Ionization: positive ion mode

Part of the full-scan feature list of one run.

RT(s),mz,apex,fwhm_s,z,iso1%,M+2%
1003,403.295,8.8e1,6,-,-,-
1003,448.363,8.8e1,7,-,-,-
1003,389.280,8.8e1,21,-,-,-
1003,261.142,8.6e1,6,-,-,-
1003,397.327,7.7e1,4,-,-,-
1003,805.565,5.9e1,4,-,-,-
1003,754.616,5.4e1,4,-,-,-
1003,431.322,4.7e1,5,-,-,-
1003,291.250,4.6e1,5,-,-,-
1003,113.131,3.5e1,2,-,-,-
1003,748.546,3.5e1,6,-,-,-
1003,495.447,1.5e2,18,-,-,-
1003,588.523,1.4e2,9,-,-,-
1003,513.412,1.3e2,6,-,-,-
1003,685.549,9.8e1,6,-,-,-
1003,369.305,7.3e1,12,-,-,-
1003,349.288,5.3e1,6,-,-,-
1003,799.595,4.8e1,5,-,-,-
1003,195.118,3.7e1,5,-,-,-
1004,523.484,1.6e2,6,-,-,-
1004,453.394,1.2e2,11,-,-,-
1004,669.546,8.2e1,6,-,-,-
1004,668.558,7.8e1,6,-,-,-
1004,638.542,7.6e1,4,-,-,-
1004,742.603,6.8e1,4,-,-,-
1004,437.370,1.4e2,19,-,-,-
1004,645.535,1.3e2,13,-,-,-
1004,415.294,1.1e2,41,-,-,-
1004,670.569,1.1e2,5,-,-,-
1004,783.570,9.7e1,3,-,-,-
1004,402.284,6.6e1,17,-,-,-
1005,587.499,1.3e2,5,-,-,-
1005,568.576,1.1e2,7,1,46,-
1005,671.559,1.1e2,8,-,-,-
1005,669.557,9.9e1,7,-,-,-
1005,502.408,8.3e1,6,-,-,-
1005,407.325,8.1e1,7,-,-,-
1005,498.488,7.5e1,6,-,-,-
1005,692.668,6.2e1,5,-,-,-
1005,706.524,4.1e1,3,-,-,-
1005,635.549,1.3e2,3,-,-,-
1005,684.571,1.1e2,7,-,-,-
1005,394.320,1.0e2,3,-,-,-
1005,653.545,1.0e2,4,-,-,-
1005,689.556,1.0e2,5,-,-,-
1005,462.382,9.4e1,12,-,-,-
1005,644.503,8.6e1,4,-,-,-
1005,712.594,7.8e1,4,-,-,-
1005,369.311,7.1e1,31,-,-,-
1005,354.279,6.5e1,6,-,-,-
1005,217.098,5.7e1,5,-,-,-
1005,704.695,4.0e1,5,-,-,-
1006,700.569,1.6e2,6,-,-,-
1006,632.579,1.5e2,13,-,-,-
1006,629.521,1.3e2,3,-,-,-
1006,687.579,9.5e1,11,-,-,-
1006,683.570,9.1e1,5,-,-,-
1006,526.530,8.7e1,3,-,-,-
1006,469.434,8.4e1,5,-,-,-
1006,747.557,6.9e1,7,-,-,-
1006,217.102,6.0e1,5,-,-,-
1006,790.583,6.0e1,4,-,-,-
1006,363.289,5.3e1,4,-,-,-
1006,576.526,1.6e2,4,-,-,-
1006,634.601,1.2e2,4,-,-,-
1006,504.430,1.0e2,5,-,-,-
1007,631.531,1.3e2,10,-,-,-
1007,584.486,1.3e2,6,-,-,-
1007,453.400,1.2e2,11,-,-,-
1007,591.541,1.1e2,5,-,-,-
1007,654.547,9.3e1,8,-,-,-
1007,502.400,9.1e1,8,-,-,-
1007,934.667,6.9e1,3,-,-,-
1007,788.598,6.8e1,10,-,-,-
1007,368.297,6.0e1,5,-,-,-
1007,772.600,5.5e1,10,-,-,-
1007,718.685,5.1e1,5,-,-,-
1007,925.262,4.6e1,7,-,-,-
1007,532.462,1.2e2,5,-,-,-
1007,648.610,1.2e2,5,-,-,-
1007,697.570,8.1e1,12,-,-,-
1007,690.666,6.5e1,5,-,-,-
1007,615.160,6.1e1,4,-,-,-
1008,627.517,1.3e2,9,-,-,-
1008,583.485,1.3e2,6,-,-,-
1008,377.289,1.0e2,24,-,-,-
1008,626.191,9.7e1,7,-,-,-
1008,476.401,9.3e1,6,-,-,-
1008,644.599,8.3e1,8,-,-,-
1008,711.598,7.9e1,6,-,-,-
1008,747.570,7.8e1,14,-,-,-
1008,406.333,5.2e1,7,-,-,-
1008,768.630,4.5e1,5,-,-,-
1008,378.297,3.7e1,6,-,-,-
1008,520.458,1.3e2,8,-,-,-
1008,726.610,7.4e1,7,-,-,-
1008,355.291,6.6e1,16,-,-,-
1008,412.373,5.0e1,6,-,-,-
1008,773.608,4.7e1,4,-,-,-
1009,465.395,1.6e2,6,-,-,-
1009,509.462,1.5e2,14,-,-,-
1009,558.464,1.4e2,8,-,-,-
1009,625.194,1.4e2,8,-,-,-
1009,597.500,1.3e2,4,-,-,-
1009,530.438,1.1e2,5,-,-,-
1009,369.305,7.6e1,4,-,-,-
1009,512.510,7.6e1,6,-,-,-
1009,460.365,6.7e1,3,-,-,-
1009,586.482,1.5e2,10,-,-,-
1009,657.528,1.2e2,3,-,-,-
1009,582.480,1.1e2,5,-,-,-
1009,695.564,7.6e1,3,-,-,-
1009,500.389,7.4e1,3,-,-,-
1009,727.600,6.5e1,5,-,-,-
1009,710.614,6.3e1,4,-,-,-
1009,760.573,5.4e1,4,-,-,-
1010,628.532,1.5e2,7,-,-,-
1010,647.559,1.4e2,3,-,-,-
1010,629.528,1.2e2,4,-,-,-
1010,464.397,1.2e2,9,-,-,-
1010,577.527,1.1e2,3,-,-,-
1010,516.425,1.0e2,12,-,-,-
1010,102.090,7.8e1,9,-,-,-
1010,419.331,7.2e1,6,-,-,-
1010,427.385,6.0e1,9,-,-,-
1010,718.705,3.4e1,3,-,-,-
1010,450.389,1.0e2,7,-,-,-
1010,713.604,7.4e1,7,-,-,-
1010,717.569,6.7e1,4,-,-,-
1010,737.576,5.7e1,4,-,-,-
1010,470.458,5.4e1,4,-,-,-
1010,771.623,4.8e1,5,-,-,-
1010,666.666,4.3e1,4,-,-,-
1010,724.619,4.3e1,4,-,-,-
1011,646.584,1.5e2,7,-,-,-
1011,700.573,1.5e2,4,-,-,-
1011,560.489,1.4e2,14,-,-,-
1011,598.508,1.3e2,13,-,-,-
1011,497.462,1.1e2,8,-,-,-
1011,673.561,1.0e2,6,-,-,-
1011,403.298,9.9e1,3,-,-,-
1011,394.326,9.5e1,8,-,-,-
1011,483.453,8.2e1,5,-,-,-
1011,511.379,7.1e1,4,-,-,-
1011,313.228,5.7e1,4,-,-,-
1011,336.283,5.3e1,6,-,-,-
1011,291.251,4.5e1,9,-,-,-
1011,484.487,4.4e1,3,-,-,-
1011,547.477,1.6e2,4,-,-,-
1011,511.481,1.3e2,18,-,-,-
1011,504.425,1.2e2,5,-,-,-
1011,490.408,1.2e2,29,-,-,-
1011,655.536,1.1e2,8,-,-,-
1011,366.309,9.5e1,17,-,-,-
1011,457.339,8.1e1,7,-,-,-
1011,745.581,7.8e1,6,-,-,-
1011,790.589,6.7e1,5,-,-,-
1011,709.586,6.0e1,5,-,-,-
1011,434.361,5.9e1,18,-,-,-
1011,365.287,4.4e1,6,-,-,-
1011,832.648,4.3e1,4,-,-,-
1011,804.596,4.2e1,4,-,-,-
1011,418.318,4.0e1,7,-,-,-
1012,599.498,1.5e2,30,-,-,-
1012,585.482,1.4e2,13,-,-,-
1012,591.540,1.3e2,3,-,-,-
1012,371.301,1.1e2,9,-,-,-
1012,699.581,1.1e2,8,-,-,-
1012,367.302,9.9e1,16,-,-,-
1012,673.548,9.3e1,4,-,-,-
1012,313.234,5.7e1,9,-,-,-
1012,349.282,5.0e1,7,-,-,-
1012,458.350,4.1e1,6,-,-,-
1012,633.539,1.6e2,6,-,-,-
1012,603.515,1.5e2,5,-,-,-
1012,411.354,8.7e1,24,-,-,-
1012,681.545,7.3e1,5,-,-,-
1012,446.336,7.0e1,6,-,-,-
1012,354.282,6.8e1,7,-,-,-
1012,497.371,6.6e1,4,-,-,-
1012,402.284,5.1e1,4,-,-,-
1012,541.537,4.0e1,3,-,-,-
1013,645.542,1.5e2,6,-,-,-
1013,513.404,1.4e2,5,-,-,-
1013,452.395,1.4e2,30,-,-,-
1013,684.561,1.3e2,3,-,-,-
1013,553.452,1.2e2,3,-,-,-
1013,512.500,9.4e1,7,-,-,-
1013,729.572,8.5e1,7,-,-,-
1013,584.584,5.4e1,6,-,-,-
1013,353.289,3.9e1,5,-,-,-
1013,322.290,3.6e1,4,-,-,-
1013,498.391,1.5e2,20,-,-,-
1013,527.424,1.5e2,22,-,-,-
1013,448.366,9.4e1,11,-,-,-
1013,488.390,8.1e1,13,-,-,-
1013,404.302,4.2e1,6,-,-,-
1014,485.379,1.6e2,9,-,-,-
1014,625.531,1.5e2,8,-,-,-
1014,532.454,1.5e2,6,-,-,-
